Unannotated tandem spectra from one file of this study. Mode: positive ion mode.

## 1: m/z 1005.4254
465.1860;7.0, 485.2596;9.9, 521.1693;8.0, 523.1875;10.0, 536.1762;4.7, 538.1732;100.0, 716.1119;6.8, 1005.4245;17.6

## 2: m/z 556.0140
346.9822;100.0

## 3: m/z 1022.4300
465.1860;7.0, 485.2596;9.9, 521.1693;8.0, 523.1875;10.0, 536.1762;4.7, 538.1732;100.0, 716.1119;6.8, 1005.4245;17.6, 1013.4290;2.7, 1018.4311;3.0, 1020.4322;3.0, 1022.4281;74.0

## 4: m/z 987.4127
521.1693;8.0, 523.1875;10.0, 536.1762;4.7, 538.1732;100.0, 716.1119;6.8

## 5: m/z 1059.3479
465.1860;7.0, 521.1693;8.0, 523.1875;10.0, 536.1762;4.7, 538.1732;100.0, 1005.4245;17.6, 1013.4290;2.7, 1018.4311;3.0, 1020.4322;3.0, 1022.4281;74.0, 1044.4080;2.1, 1059.3453;2.7

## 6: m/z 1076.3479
465.1860;28.1, 509.2180;3.6, 625.2437;7.2, 1008.4469;3.0, 1013.4290;10.7, 1018.4311;12.1, 1044.4080;8.5, 1057.3793;1.2, 1059.3453;11.0, 1076.3467;100.0

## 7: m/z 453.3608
224.0241;16.5, 228.1334;3.0, 338.0662;3.1, 346.0849;2.9, 355.1975;100.0, 363.1921;36.2, 427.2083;79.5, 435.1642;12.6, 443.1378;2.3

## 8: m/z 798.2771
409.0212;72.4, 453.1738;11.2, 650.3683;4.6, 716.1122;100.0

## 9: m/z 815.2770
650.3683;100.0, 678.3999;19.2

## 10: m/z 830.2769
351.1429;11.7, 713.1099;100.0, 780.2988;4.4

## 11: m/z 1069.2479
716.1119;100.0, 761.1921;7.5

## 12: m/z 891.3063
868.5516;100.0

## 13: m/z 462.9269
174.9687;57.7, 201.9564;100.0, 306.9745;15.9

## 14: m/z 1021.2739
672.1006;40.9, 690.1124;36.2, 692.1252;100.0

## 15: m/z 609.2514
193.0505;56.5, 237.9802;23.7, 263.0554;3.0, 263.9968;10.0, 280.0093;3.4, 282.0068;67.0, 310.1281;31.3, 346.0349;2.9, 348.0529;6.4, 364.0482;22.9, 381.0735;8.2, 428.0239;2.4, 430.0417;5.4, 439.0785;3.7, 448.0642;4.8, 457.1820;17.6, 459.0462;3.0, 461.1783;5.5, 474.0496;9.9, 477.2078;65.7, 492.0595;7.4, 493.2049;100.0, 497.1216;2.3, 503.0759;11.2, 509.0863;25.2, 511.0976;29.1, 548.1216;19.8, 591.1271;26.3, 593.1423;21.9, 593.2417;2.8, 607.2369;26.6

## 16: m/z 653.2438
263.9968;10.0, 280.0093;3.4, 284.0211;45.7, 348.0529;6.4, 364.0482;22.9, 366.0627;23.9, 439.0785;3.7, 457.1820;17.6, 461.1783;5.5, 477.2078;65.7, 479.1887;8.1, 493.2049;100.0, 511.0976;29.1, 537.0132;2.6, 554.0365;7.9, 593.1423;21.9, 610.2524;4.7, 611.1547;9.3, 625.2468;31.6, 653.2427;3.8

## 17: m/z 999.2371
509.0848;55.6, 609.1374;100.0, 613.1663;9.2

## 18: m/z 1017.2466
509.0848;55.6, 609.1374;100.0, 613.1663;9.2

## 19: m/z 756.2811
343.1253;100.0

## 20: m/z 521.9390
174.9687;100.0, 306.9745;27.5, 348.9898;26.6

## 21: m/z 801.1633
577.0822;99.6, 693.1923;100.0

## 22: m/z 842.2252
500.0010;33.5, 577.0822;100.0

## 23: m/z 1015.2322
355.1016;100.0, 509.0848;11.7

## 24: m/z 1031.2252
509.0848;55.6, 609.1374;100.0

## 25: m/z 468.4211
96.0449;4.2, 124.0410;29.0, 144.0306;3.0, 154.0880;29.2, 167.0352;6.8, 184.0628;22.1, 234.1136;10.9, 262.1089;15.4, 280.1198;26.4, 465.1926;100.0, 465.3779;4.4, 465.4718;3.3

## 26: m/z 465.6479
86.0969;6.7, 144.0306;11.4, 167.0352;25.8, 206.1183;4.1, 280.1198;100.0

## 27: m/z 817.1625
265.1549;100.0, 516.1190;2.3, 572.1083;3.8

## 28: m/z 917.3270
394.2323;100.0, 479.1641;18.3

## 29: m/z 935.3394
394.2323;100.0, 479.1641;18.3

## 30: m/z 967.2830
394.2323;100.0, 479.1641;18.3, 867.2238;15.7, 967.2825;50.2
